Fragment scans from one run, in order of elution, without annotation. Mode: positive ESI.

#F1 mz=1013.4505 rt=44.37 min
371.1025 ... 100
383.1027 ... 77
439.1658 ... 44
355.1072 ... 39
438.1584 ... 36
507.2288 ... 23
451.1662 ... 20
327.1125 ... 14
421.1554 ... 14
372.1057 ... 11
382.0949 ... 11
395.1031 ... 9
465.1819 ... 8
423.1712 ... 8
384.1059 ... 8
370.0945 ... 7
343.1077 ... 7
367.1074 ... 7
395.1761 ... 7
433.1555 ... 6
420.1473 ... 6
184.1122 ... 5

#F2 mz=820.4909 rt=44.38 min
371.1025 ... 100
383.1027 ... 88
439.1656 ... 64
507.2285 ... 46
438.1580 ... 42
355.1074 ... 37
451.1660 ... 37
69.0706 ... 18
421.1550 ... 14
395.1028 ... 13
372.1058 ... 11
465.1817 ... 11
423.1710 ... 10
384.1052 ... 9
327.1132 ... 9
382.0948 ... 8
367.1080 ... 8
508.2326 ... 8
433.1555 ... 7
452.1690 ... 6
440.1697 ... 6
370.0953 ... 6

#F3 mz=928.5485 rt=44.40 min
371.1028 ... 100
383.1029 ... 89
439.1661 ... 68
507.2289 ... 65
438.1584 ... 43
451.1661 ... 42
355.1076 ... 33
421.1561 ... 15
395.1033 ... 14
465.1823 ... 12
423.1713 ... 12
69.0708 ... 12
382.0952 ... 10
384.1071 ... 9
367.1073 ... 9
508.2333 ... 8
433.1555 ... 8
372.1063 ... 8
327.1126 ... 8
420.1467 ... 7
370.0951 ... 7
440.1700 ... 7

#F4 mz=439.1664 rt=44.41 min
371.1028 ... 100
327.1130 ... 29
383.1031 ... 25
355.1078 ... 22
343.1080 ... 18
69.0707 ... 17
370.0937 ... 16
439.1660 ... 15
372.1062 ... 12
369.0873 ... 11
421.1549 ... 6
384.1067 ... 6
169.0611 ... 6
342.1003 ... 4

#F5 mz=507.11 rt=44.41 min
371.1027 ... 100
383.1028 ... 61
355.1076 ... 37
69.0707 ... 28
327.1129 ... 28
438.1584 ... 25
439.1657 ... 19
382.0950 ... 11
372.1063 ... 11
451.1662 ... 10
370.0946 ... 10
343.1077 ... 10
421.1551 ... 8
395.1757 ... 8
369.0875 ... 7
384.1063 ... 6
367.1082 ... 6
465.1825 ... 6
339.1129 ... 5
395.1036 ... 5
423.1712 ... 5
420.1475 ... 5

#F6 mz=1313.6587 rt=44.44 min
507.2289 ... 100
383.1026 ... 80
439.1661 ... 75
371.1025 ... 71
451.1664 ... 46
438.1583 ... 41
355.1073 ... 21
508.2322 ... 18
421.1557 ... 14
395.1030 ... 13
465.1819 ... 13
423.1706 ... 11
384.1063 ... 10
440.1689 ... 9
452.1700 ... 8
372.1064 ... 8
382.0947 ... 8
433.1556 ... 7
397.1189 ... 6
420.1485 ... 5
367.1066 ... 5
370.0944 ... 5

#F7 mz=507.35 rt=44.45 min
371.1027 ... 100
383.1027 ... 58
355.1075 ... 37
69.0707 ... 27
327.1127 ... 25
438.1583 ... 23
439.1650 ... 20
372.1063 ... 19
384.1064 ... 13
382.0948 ... 11
421.1549 ... 10
370.0945 ... 10
451.1662 ... 10
343.1077 ... 10
395.1761 ... 8
369.0870 ... 7
356.1107 ... 7
465.1822 ... 5
420.1473 ... 5
367.1082 ... 5
339.1125 ... 5
395.1024 ... 5

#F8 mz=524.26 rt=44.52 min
371.1025 ... 100
383.1026 ... 63
355.1074 ... 37
439.1656 ... 29
438.1581 ... 27
69.0707 ... 26
327.1125 ... 18
451.1660 ... 16
372.1060 ... 11
370.0943 ... 11
507.2292 ... 11
382.0945 ... 11
421.1549 ... 10
384.1063 ... 10
386.0899 ... 9
184.1123 ... 8
387.0945 ... 8
395.1751 ... 8
367.1080 ... 6
465.1812 ... 6
395.1040 ... 6
369.0864 ... 6

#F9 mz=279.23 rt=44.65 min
149.0236 ... 100
95.0862 ... 12
81.0706 ... 12
67.0551 ... 8
57.0708 ... 6
150.0268 ... 5
109.1017 ... 5

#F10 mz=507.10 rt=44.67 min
371.1026 ... 100
383.1028 ... 55
355.1075 ... 36
327.1127 ... 25
438.1584 ... 24
69.0707 ... 24
439.1658 ... 17
451.1662 ... 11
370.0945 ... 11
382.0947 ... 10
421.1551 ... 9
343.1076 ... 8
395.1756 ... 7
369.0870 ... 7
372.1061 ... 7
465.1817 ... 6
367.1082 ... 5
395.1035 ... 5
339.1130 ... 5
420.1472 ... 5
182.0967 ... 5
423.1693 ... 4

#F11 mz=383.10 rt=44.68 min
105.0340 ... 100
249.0661 ... 81
134.0603 ... 40
250.0696 ... 22
327.1128 ... 17
106.0374 ... 12
364.1078 ... 8
135.0636 ... 5
365.1115 ... 5
355.1074 ... 5
383.1020 ... 4

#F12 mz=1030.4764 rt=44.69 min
371.1025 ... 100
383.1027 ... 84
439.1662 ... 55
507.2290 ... 45
438.1585 ... 44
355.1075 ... 35
451.1664 ... 33
421.1555 ... 13
395.1033 ... 12
423.1711 ... 11
327.1129 ... 11
465.1820 ... 10
382.0953 ... 9
433.1556 ... 8
367.1076 ... 8
372.1062 ... 8
384.1066 ... 7
395.1759 ... 7
370.0947 ... 6
508.2323 ... 5
343.1079 ... 5
420.1479 ... 5

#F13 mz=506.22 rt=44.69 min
371.1022 ... 100
383.1025 ... 60
355.1074 ... 39
327.1125 ... 27
69.0706 ... 26
438.1579 ... 25
439.1658 ... 17
451.1658 ... 12
382.0948 ... 11
421.1550 ... 10
370.0947 ... 10
343.1075 ... 10
395.1755 ... 8
369.0869 ... 7
367.1077 ... 6
465.1817 ... 6
395.1030 ... 5
339.1126 ... 5
182.0966 ... 5
420.1472 ... 5
423.1709 ... 5
397.1183 ... 4

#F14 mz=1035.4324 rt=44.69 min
460.1407 ... 100
461.1467 ... 19
529.2110 ... 14
372.1064 ... 12
384.1055 ... 10
371.1028 ... 9
473.1498 ... 9
373.1095 ... 9
385.1093 ... 9
440.1684 ... 8
441.1715 ... 8
392.0766 ... 6
405.0852 ... 6
439.1631 ... 5
509.2345 ... 5
363.0741 ... 5
442.1297 ... 5
510.2369 ... 5
386.1123 ... 5
374.1123 ... 4

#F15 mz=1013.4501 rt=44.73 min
371.1023 ... 100
383.1028 ... 73
355.1075 ... 38
439.1660 ... 37
438.1585 ... 36
507.2289 ... 23
451.1664 ... 21
327.1126 ... 16
421.1555 ... 13
382.0950 ... 11
372.1062 ... 9
465.1822 ... 9
395.1033 ... 8
367.1079 ... 8
370.0947 ... 8
423.1713 ... 7
384.1063 ... 7
343.1077 ... 7
395.1758 ... 7
433.1557 ... 6
420.1479 ... 5
369.0873 ... 5

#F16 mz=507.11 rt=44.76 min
371.1028 ... 100
383.1030 ... 60
355.1078 ... 34
327.1128 ... 28
69.0707 ... 26
438.1584 ... 23
439.1660 ... 18
421.1556 ... 10
382.0951 ... 10
370.0950 ... 10
343.1077 ... 10
451.1662 ... 9
369.0874 ... 8
395.1763 ... 7
372.1065 ... 7
465.1826 ... 6
367.1079 ... 5
339.1129 ... 5
395.1030 ... 5
182.0968 ... 5
384.1064 ... 4
420.1481 ... 4

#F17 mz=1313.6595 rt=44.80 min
507.2289 ... 100
439.1663 ... 85
383.1028 ... 84
371.1025 ... 78
451.1664 ... 56
438.1585 ... 45
355.1075 ... 21
421.1554 ... 16
395.1035 ... 15
508.2321 ... 15
465.1825 ... 14
440.1703 ... 11
433.1566 ... 10
423.1717 ... 10
372.1068 ... 10
382.0946 ... 9
452.1700 ... 7
327.1125 ... 7
384.1066 ... 6
367.1075 ... 6
397.1188 ... 5
420.1482 ... 5

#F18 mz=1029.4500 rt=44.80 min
371.1024 ... 100
383.1028 ... 87
439.1663 ... 53
507.2289 ... 46
438.1584 ... 42
355.1075 ... 36
451.1663 ... 32
421.1555 ... 15
395.1033 ... 14
327.1128 ... 11
423.1713 ... 11
465.1822 ... 11
382.0951 ... 10
367.1079 ... 9
433.1557 ... 8
370.0949 ... 7
395.1761 ... 7
397.1186 ... 6
420.1477 ... 6
343.1073 ... 5
184.1125 ... 4

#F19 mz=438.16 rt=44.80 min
371.1025 ... 100
383.1028 ... 47
369.0870 ... 45
327.1128 ... 27
370.0937 ... 26
355.1074 ... 24
69.0707 ... 18
343.1076 ... 17
438.1577 ... 11
421.1551 ... 9
382.0949 ... 8
407.1761 ... 8
105.0340 ... 6
342.1000 ... 6
184.1124 ... 5

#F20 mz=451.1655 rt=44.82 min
327.1127 ... 100
355.1075 ... 93
382.0950 ... 56
451.1663 ... 51
339.1121 ... 47
395.1755 ... 41
383.1014 ... 39
170.0603 ... 38
184.1122 ... 36
405.1614 ... 24
395.1041 ... 23
367.1081 ... 22
69.0707 ... 21
423.1714 ... 18
433.1547 ... 15
208.0759 ... 12
130.0654 ... 12
182.0965 ... 12
323.1181 ... 11
299.1174 ... 11
326.1046 ... 11
356.1116 ... 11

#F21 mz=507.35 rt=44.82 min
371.1028 ... 100
383.1028 ... 56
355.1078 ... 35
69.0707 ... 28
327.1127 ... 26
438.1585 ... 24
372.1062 ... 21
439.1654 ... 20
384.1062 ... 13
370.0945 ... 11
343.1076 ... 10
421.1554 ... 10
382.0951 ... 10
451.1659 ... 9
369.0869 ... 8
356.1111 ... 8
395.1758 ... 7
339.1122 ... 5
367.1078 ... 5
182.0967 ... 5
465.1820 ... 5
328.1160 ... 5

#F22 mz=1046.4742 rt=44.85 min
507.2288 ... 100
386.0900 ... 40
508.2322 ... 38
454.1534 ... 15
436.1428 ... 15
398.0905 ... 12
371.1025 ... 12
385.0821 ... 10
383.1029 ... 8
387.0962 ... 7
509.2354 ... 7
455.1605 ... 6
399.0972 ... 6
439.1657 ... 5
437.1495 ... 5
1030.4769 ... 5

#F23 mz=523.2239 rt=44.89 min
386.0900 ... 100
385.0824 ... 31
398.0905 ... 17
387.0954 ... 17
436.1429 ... 16
370.0950 ... 15
399.0977 ... 10
341.0922 ... 9
371.1020 ... 8
184.1124 ... 8
454.1536 ... 7
212.1073 ... 7
357.0871 ... 6
69.0707 ... 5
256.0609 ... 5
437.1486 ... 5
418.1320 ... 4
342.0989 ... 4

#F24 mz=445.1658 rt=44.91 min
215.0707 ... 100
445.1660 ... 24
241.0500 ... 24
198.1282 ... 23
113.9642 ... 12
377.1026 ... 11
389.1021 ... 11
211.9314 ... 8
216.0740 ... 6
123.0810 ... 5
259.1362 ... 5
259.0602 ... 4
69.0707 ... 4
187.0759 ... 4

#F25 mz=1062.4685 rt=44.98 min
386.0903 ... 100
398.0908 ... 33
454.1537 ... 32
436.1434 ... 31
385.0826 ... 26
387.0970 ... 17
399.0979 ... 13
437.1502 ... 11
455.1605 ... 11
370.0949 ... 11
371.1032 ... 8
418.1331 ... 5
409.1557 ... 5

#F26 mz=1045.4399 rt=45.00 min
386.0901 ... 100
454.1535 ... 35
398.0906 ... 34
436.1429 ... 34
385.0823 ... 29
371.1026 ... 15
387.0969 ... 15
399.0983 ... 13
370.0948 ... 12
383.1028 ... 11
455.1606 ... 9
437.1506 ... 9
439.1656 ... 6
507.2288 ... 6
438.1581 ... 6
418.1324 ... 5
409.1553 ... 5
355.1076 ... 5
451.1672 ... 4

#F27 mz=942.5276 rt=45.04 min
386.0898 ... 100
454.1532 ... 52
398.0903 ... 40
436.1429 ... 37
385.0822 ... 26
455.1600 ... 20
387.0968 ... 17
399.0978 ... 16
437.1494 ... 12
370.0946 ... 9
418.1311 ... 5

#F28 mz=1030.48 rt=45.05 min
371.1025 ... 100
383.1028 ... 81
439.1658 ... 52
438.1585 ... 37
507.2290 ... 36
355.1075 ... 34
451.1664 ... 26
386.0899 ... 20
372.1061 ... 16
421.1555 ... 15
384.1061 ... 13
327.1126 ... 12
395.1035 ... 12
382.0952 ... 11
440.1697 ... 10
423.1713 ... 9
508.2323 ... 9
465.1823 ... 9
367.1079 ... 8
370.0945 ... 8
433.1556 ... 7
387.0940 ... 7

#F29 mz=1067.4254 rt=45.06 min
503.1975 ... 100
208.0760 ... 94
234.0917 ... 42
386.0898 ... 29
485.1878 ... 21
448.1430 ... 19
476.1355 ... 19
447.1351 ... 16
182.0969 ... 15
459.1715 ... 14
250.0865 ... 13
224.1074 ... 12
457.1932 ... 11
407.0647 ... 11
504.2008 ... 11
222.0918 ... 10
441.1611 ... 10
196.1128 ... 10
435.1346 ... 10
385.0824 ... 9
371.1034 ... 9
475.2014 ... 9

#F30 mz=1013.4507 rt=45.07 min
371.1025 ... 100
383.1028 ... 77
355.1072 ... 40
439.1658 ... 38
438.1583 ... 37
507.2292 ... 23
451.1660 ... 21
327.1124 ... 17
421.1552 ... 12
382.0948 ... 9
370.0960 ... 9
465.1830 ... 8
423.1708 ... 8
395.1744 ... 7
395.1029 ... 7
343.1064 ... 7
433.1560 ... 7
372.1065 ... 7
384.1060 ... 6
397.1201 ... 6
367.1078 ... 5
369.0867 ... 5

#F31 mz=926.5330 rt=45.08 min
371.1027 ... 100
383.1030 ... 94
439.1662 ... 62
507.2290 ... 56
438.1586 ... 44
451.1663 ... 39
355.1077 ... 31
421.1555 ... 15
395.1032 ... 13
69.0707 ... 12
423.1709 ... 12
465.1824 ... 10
382.0954 ... 10
327.1126 ... 9
367.1080 ... 9
433.1562 ... 8
372.1064 ... 8
384.1062 ... 8
397.1187 ... 7
508.2328 ... 7
440.1702 ... 7
370.0952 ... 6

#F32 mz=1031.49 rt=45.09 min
371.1025 ... 100
383.1028 ... 82
439.1652 ... 56
372.1059 ... 39
438.1585 ... 38
355.1076 ... 33
507.2288 ... 33
384.1063 ... 33
451.1664 ... 25
440.1694 ... 23
508.2322 ... 22
356.1111 ... 15
421.1546 ... 14
452.1695 ... 13
327.1124 ... 13
386.0901 ... 12
395.1039 ... 10
382.0951 ... 10
465.1819 ... 9
370.0951 ... 9
387.0938 ... 8
423.1711 ... 8

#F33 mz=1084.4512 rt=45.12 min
386.0897 ... 100
503.1974 ... 44
454.1534 ... 43
398.0903 ... 38
436.1426 ... 34
385.0820 ... 30
208.0760 ... 29
387.0959 ... 19
455.1594 ... 15
437.1504 ... 13
234.0917 ... 13
399.0971 ... 12
370.0952 ... 11
485.1861 ... 8
504.2011 ... 6
224.1073 ... 5
448.1424 ... 5
749.3258 ... 5
182.0967 ... 5
457.1921 ... 5
419.1396 ... 5
459.1714 ... 5

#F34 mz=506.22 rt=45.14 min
371.1021 ... 100
383.1025 ... 58
355.1074 ... 38
327.1126 ... 27
69.0706 ... 26
438.1579 ... 25
439.1659 ... 16
382.0948 ... 12
451.1658 ... 11
421.1552 ... 10
370.0951 ... 10
343.1075 ... 9
395.1755 ... 8
369.0871 ... 7
367.1078 ... 5
465.1818 ... 5
420.1470 ... 5
395.1031 ... 5
339.1128 ... 5
182.0966 ... 5
423.1710 ... 5
437.1496 ... 4

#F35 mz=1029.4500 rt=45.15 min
371.1027 ... 100
383.1028 ... 73
355.1074 ... 42
439.1658 ... 41
438.1583 ... 35
507.2288 ... 32
386.0898 ... 28
451.1663 ... 25
421.1558 ... 15
327.1127 ... 13
385.0826 ... 12
395.1028 ... 11
398.0906 ... 10
436.1433 ... 10
367.1080 ... 10
465.1819 ... 10
370.0946 ... 9
423.1715 ... 8
437.1505 ... 8
382.0952 ... 8
454.1538 ... 7
395.1758 ... 7

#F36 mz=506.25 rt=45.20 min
371.1023 ... 100
383.1025 ... 61
355.1073 ... 38
327.1125 ... 29
438.1578 ... 28
69.0706 ... 28
439.1660 ... 16
451.1659 ... 12
382.0945 ... 11
421.1551 ... 11
370.0950 ... 9
369.0868 ... 8
343.1074 ... 8
395.1754 ... 7
367.1071 ... 6
465.1811 ... 5
437.1490 ... 5
420.1475 ... 5
182.0966 ... 5
395.1033 ... 5
339.1128 ... 4
184.1123 ... 4

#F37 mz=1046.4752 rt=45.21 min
386.0902 ... 100
398.0909 ... 33
454.1538 ... 33
436.1434 ... 30
385.0825 ... 27
387.0959 ... 21
371.1029 ... 20
399.0975 ... 15
383.1032 ... 13
455.1609 ... 13
437.1489 ... 11
370.0953 ... 10
439.1677 ... 10
355.1073 ... 7
438.1588 ... 7
409.1562 ... 6
507.2290 ... 6
418.1329 ... 5
451.1660 ... 4

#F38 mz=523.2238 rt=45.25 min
386.0897 ... 100
385.0821 ... 31
398.0902 ... 17
387.0947 ... 17
436.1425 ... 15
370.0949 ... 14
399.0973 ... 10
341.0922 ... 9
454.1534 ... 7
371.1016 ... 6
357.0870 ... 6
437.1489 ... 5
69.0707 ... 5
256.0607 ... 4
409.1549 ... 4

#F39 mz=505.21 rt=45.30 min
419.1399 ... 100
437.1500 ... 100
208.0760 ... 98
170.0602 ... 85
69.0707 ... 83
234.0917 ... 78
436.1424 ... 77
391.1446 ... 62
381.0873 ... 62
393.1239 ... 53
421.1551 ... 45
409.1551 ... 43
158.0604 ... 35
182.0968 ... 35
449.1505 ... 34
130.0654 ... 33
393.1601 ... 33
505.2124 ... 32
224.1073 ... 31
262.0865 ... 30
382.1195 ... 29
365.1291 ... 28

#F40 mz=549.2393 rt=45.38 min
371.1027 ... 100
383.1029 ... 67
439.1654 ... 39
438.1583 ... 36
355.1078 ... 35
451.1664 ... 22
69.0707 ... 19
507.2286 ... 18
327.1127 ... 16
421.1552 ... 16
465.1823 ... 13
382.0950 ... 13
372.1062 ... 12
420.1476 ... 10
397.1192 ... 10
384.1058 ... 10
370.0951 ... 9
433.1560 ... 9
395.1031 ... 9
367.1074 ... 8
423.1714 ... 7
182.0968 ... 6

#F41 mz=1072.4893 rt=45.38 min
383.1028 ... 100
371.1027 ... 94
507.2289 ... 87
439.1661 ... 86
451.1663 ... 69
438.1581 ... 60
355.1078 ... 32
421.1549 ... 26
395.1032 ... 21
465.1818 ... 20
423.1711 ... 17
508.2315 ... 17
384.1062 ... 16
433.1551 ... 16
440.1700 ... 15
420.1461 ... 14
409.1192 ... 13
452.1691 ... 12
372.1060 ... 11
397.1186 ... 11
506.2172 ... 10
327.1123 ... 10

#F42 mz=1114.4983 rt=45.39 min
507.2281 ... 100
439.1656 ... 92
383.1026 ... 87
371.1025 ... 76
451.1661 ... 59
438.1579 ... 53
355.1071 ... 27
421.1548 ... 27
508.2319 ... 24
395.1026 ... 22
433.1552 ... 22
465.1816 ... 21
420.1470 ... 17
423.1705 ... 16
384.1055 ... 15
452.1692 ... 14
440.1681 ... 13
489.2174 ... 12
437.1500 ... 11
372.1053 ... 11
382.0955 ... 11
397.1180 ... 11

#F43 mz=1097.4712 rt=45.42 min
371.1027 ... 100
383.1027 ... 95
439.1657 ... 79
507.2287 ... 64
438.1581 ... 54
451.1659 ... 51
355.1068 ... 34
421.1551 ... 25
465.1810 ... 22
395.1038 ... 18
433.1553 ... 17
508.2313 ... 17
372.1053 ... 13
440.1679 ... 12
409.1195 ... 12
420.1492 ... 11
86.0607 ... 10
384.1060 ... 10
382.0944 ... 10
327.1132 ... 10
397.1185 ... 10
423.1708 ... 9

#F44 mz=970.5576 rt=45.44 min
507.2284 ... 100
439.1660 ... 81
383.1027 ... 70
371.1027 ... 62
451.1662 ... 59
438.1582 ... 36
508.2316 ... 24
440.1692 ... 23
421.1548 ... 22
355.1075 ... 19
465.1818 ... 17
384.1065 ... 17
452.1692 ... 15
372.1066 ... 14
395.1031 ... 13
433.1553 ... 13
420.1481 ... 10
423.1717 ... 10
409.1190 ... 9
489.2181 ... 9
397.1187 ... 8
69.0707 ... 7

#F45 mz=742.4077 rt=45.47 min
383.1031 ... 100
439.1665 ... 99
371.1029 ... 87
507.2289 ... 87
451.1666 ... 60
438.1587 ... 46
421.1557 ... 25
355.1081 ... 24
465.1824 ... 19
395.1036 ... 19
433.1559 ... 17
508.2321 ... 16
69.0707 ... 16
423.1719 ... 15
440.1703 ... 14
409.1200 ... 13
420.1476 ... 13
397.1186 ... 12
367.1088 ... 10
384.1064 ... 10
489.2194 ... 9
452.1706 ... 9

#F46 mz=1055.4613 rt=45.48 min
371.1025 ... 100
383.1027 ... 80
439.1659 ... 48
438.1584 ... 45
507.2283 ... 37
355.1074 ... 33
451.1663 ... 33
421.1555 ... 19
465.1823 ... 13
327.1126 ... 12
382.0952 ... 12
395.1038 ... 11
384.1064 ... 11
420.1479 ... 10
370.0952 ... 8
397.1188 ... 8
423.1721 ... 8
367.1077 ... 8
372.1058 ... 7
433.1563 ... 6
395.1759 ... 6
409.1199 ... 5

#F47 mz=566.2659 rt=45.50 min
371.1028 ... 100
383.1029 ... 90
439.1657 ... 56
438.1584 ... 45
355.1077 ... 35
507.2287 ... 35
451.1664 ... 34
421.1552 ... 21
69.0707 ... 20
395.1032 ... 15
465.1819 ... 15
384.1067 ... 14
372.1061 ... 14
397.1184 ... 11
433.1556 ... 11
420.1478 ... 11
382.0952 ... 10
423.1713 ... 10
440.1693 ... 9
508.2322 ... 9
367.1083 ... 9
184.1124 ... 9

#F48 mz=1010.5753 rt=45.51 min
507.2286 ... 100
439.1658 ... 77
383.1027 ... 77
371.1025 ... 70
451.1664 ... 67
438.1585 ... 47
421.1552 ... 21
355.1070 ... 21
395.1029 ... 17
465.1822 ... 17
433.1567 ... 16
508.2318 ... 13
423.1718 ... 12
440.1688 ... 11
397.1181 ... 10
420.1481 ... 8
367.1079 ... 8
409.1193 ... 7
489.2191 ... 7
452.1694 ... 7
379.1074 ... 6
384.1058 ... 6

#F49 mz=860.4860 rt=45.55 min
507.2286 ... 100
383.1025 ... 94
439.1657 ... 85
371.1025 ... 83
451.1660 ... 68
438.1583 ... 52
421.1552 ... 25
355.1074 ... 25
465.1822 ... 23
433.1553 ... 18
423.1708 ... 16
395.1027 ... 15
397.1188 ... 14
420.1468 ... 13
409.1188 ... 12
508.2318 ... 12
179.1431 ... 12
277.2161 ... 10
69.0707 ... 10
452.1681 ... 9
489.2178 ... 9
384.1053 ... 8

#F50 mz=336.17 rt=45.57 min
280.1083 ... 100
321.1472 ... 70
336.1704 ... 69
306.1240 ... 26
252.1135 ... 15
266.0928 ... 8
268.1083 ... 8
281.1121 ... 8
322.1508 ... 6
293.1524 ... 6
267.1006 ... 5
308.1760 ... 5

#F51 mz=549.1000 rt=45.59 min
371.1026 ... 100
383.1027 ... 68
438.1584 ... 39
355.1075 ... 38
439.1657 ... 37
451.1663 ... 21
69.0707 ... 18
507.2286 ... 17
421.1551 ... 17
327.1127 ... 15
465.1820 ... 14
382.0951 ... 11
395.1033 ... 11
397.1188 ... 10
420.1476 ... 9
433.1556 ... 9
372.1060 ... 9
423.1711 ... 8
370.0951 ... 8
367.1078 ... 7
343.1079 ... 6
384.1062 ... 6

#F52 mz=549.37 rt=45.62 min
371.1025 ... 100
383.1027 ... 76
439.1653 ... 45
438.1584 ... 41
355.1076 ... 40
69.0707 ... 24
451.1662 ... 21
507.2285 ... 18
372.1061 ... 17
421.1552 ... 17
384.1062 ... 16
327.1124 ... 15
465.1815 ... 14
420.1476 ... 12
395.1031 ... 11
382.0950 ... 10
397.1179 ... 9
440.1695 ... 9
370.0948 ... 8
423.1712 ... 8
433.1560 ... 8
367.1074 ... 7

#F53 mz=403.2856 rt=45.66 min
341.2839 ... 100
123.1172 ... 96
207.1384 ... 74
135.1171 ... 60
385.2746 ... 56
149.1327 ... 55
198.1280 ... 50
95.0862 ... 46
107.0861 ... 44
367.2635 ... 44
147.1171 ... 38
339.2686 ... 36
109.1018 ... 36
81.0707 ... 33
123.0809 ... 33
97.0655 ... 32
121.1015 ... 31
93.0706 ... 28
133.1016 ... 26
321.2580 ... 22
175.1486 ... 21
119.0860 ... 21

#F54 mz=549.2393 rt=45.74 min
371.1024 ... 100
383.1026 ... 74
439.1652 ... 44
438.1582 ... 41
355.1074 ... 39
451.1660 ... 24
69.0707 ... 22
507.2284 ... 17
327.1125 ... 16
421.1548 ... 15
372.1056 ... 15
465.1819 ... 14
384.1062 ... 13
382.0949 ... 12
395.1026 ... 11
420.1474 ... 10
397.1179 ... 9
370.0951 ... 9
433.1559 ... 9
367.1075 ... 9
423.1714 ... 8
395.1754 ... 7

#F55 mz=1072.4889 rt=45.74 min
383.1027 ... 100
439.1658 ... 99
371.1025 ... 99
507.2284 ... 96
451.1662 ... 67
438.1583 ... 56
355.1075 ... 32
465.1816 ... 25
421.1552 ... 24
395.1031 ... 21
433.1561 ... 19
423.1712 ... 16
420.1477 ... 16
508.2318 ... 15
384.1060 ... 14
409.1189 ... 12
397.1186 ... 12
440.1693 ... 11
382.0947 ... 11
372.1058 ... 10
452.1699 ... 10
489.2179 ... 9

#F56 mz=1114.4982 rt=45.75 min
507.2286 ... 100
383.1028 ... 94
439.1660 ... 90
371.1024 ... 81
451.1663 ... 68
438.1584 ... 51
355.1074 ... 24
421.1552 ... 24
465.1820 ... 23
395.1034 ... 21
433.1557 ... 17
508.2318 ... 16
420.1479 ... 13
423.1710 ... 12
409.1191 ... 12
489.2181 ... 11
397.1186 ... 10
440.1699 ... 10
384.1062 ... 9
382.0951 ... 9
367.1077 ... 8
452.1696 ... 7

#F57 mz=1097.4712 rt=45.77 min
549.2388 ... 100
371.1024 ... 89
383.1028 ... 81
439.1658 ... 64
507.2285 ... 59
438.1584 ... 49
451.1662 ... 48
550.2422 ... 39
355.1075 ... 30
421.1553 ... 22
465.1822 ... 19
395.1033 ... 16
433.1557 ... 14
420.1478 ... 13
423.1711 ... 12
508.2315 ... 11
397.1188 ... 11
382.0952 ... 10
409.1191 ... 10
327.1125 ... 9
384.1060 ... 8
367.1078 ... 8

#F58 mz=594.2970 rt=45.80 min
371.1028 ... 100
383.1029 ... 80
439.1657 ... 55
438.1584 ... 48
451.1663 ... 37
507.2292 ... 35
355.1078 ... 29
421.1551 ... 17
465.1832 ... 14
395.1029 ... 14
69.0707 ... 13
420.1484 ... 13
372.1060 ... 12
397.1199 ... 10
382.0948 ... 9
423.1718 ... 9
409.1195 ... 9
384.1066 ... 9
440.1693 ... 9
367.1081 ... 9
433.1559 ... 9
508.2327 ... 9

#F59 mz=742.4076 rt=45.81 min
383.1028 ... 100
507.2285 ... 89
371.1029 ... 88
439.1662 ... 88
451.1663 ... 66
438.1584 ... 44
421.1557 ... 27
355.1071 ... 26
395.1033 ... 19
465.1820 ... 18
433.1564 ... 17
423.1719 ... 13
409.1191 ... 13
508.2316 ... 13
420.1482 ... 12
69.0707 ... 12
59.0501 ... 12
397.1185 ... 11
440.1705 ... 11
384.1067 ... 10
489.2181 ... 9
372.1063 ... 7

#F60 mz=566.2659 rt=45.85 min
371.1028 ... 100
383.1030 ... 87
439.1658 ... 53
438.1586 ... 48
355.1077 ... 35
507.2291 ... 33
451.1663 ... 32
421.1555 ... 21
69.0707 ... 20
465.1822 ... 15
372.1062 ... 14
395.1031 ... 14
384.1063 ... 13
433.1562 ... 12
420.1478 ... 12
397.1187 ... 12
423.1711 ... 11
440.1696 ... 10
327.1132 ... 10
367.1080 ... 10
382.0951 ... 9
409.1194 ... 9

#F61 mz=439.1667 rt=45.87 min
371.1026 ... 100
327.1131 ... 31
105.0341 ... 25
383.1021 ... 23
355.1071 ... 18
69.0707 ... 18
370.0932 ... 17
343.1078 ... 16
439.1658 ... 15
372.1065 ... 14
369.0872 ... 11
397.1195 ... 8
384.1068 ... 6
158.0605 ... 5
123.0809 ... 5
244.1334 ... 5
342.0996 ... 4
95.0862 ... 4
97.0654 ... 4

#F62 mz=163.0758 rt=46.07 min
105.0341 ... 100
163.0756 ... 51
89.0604 ... 17
57.0708 ... 8
106.0374 ... 4

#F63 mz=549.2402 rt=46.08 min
371.1027 ... 100
383.1029 ... 77
439.1655 ... 41
438.1585 ... 39
355.1076 ... 39
69.0707 ... 23
451.1664 ... 21
507.2290 ... 17
421.1555 ... 16
327.1128 ... 16
372.1061 ... 16
465.1822 ... 13
384.1062 ... 11
395.1037 ... 10
382.0948 ... 10
433.1557 ... 10
397.1187 ... 10
367.1080 ... 9
370.0956 ... 9
420.1475 ... 8
395.1758 ... 8
423.1718 ... 8

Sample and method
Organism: Aspergillus terreus
MS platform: Q Exactive
Data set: FAC-MS A terreus
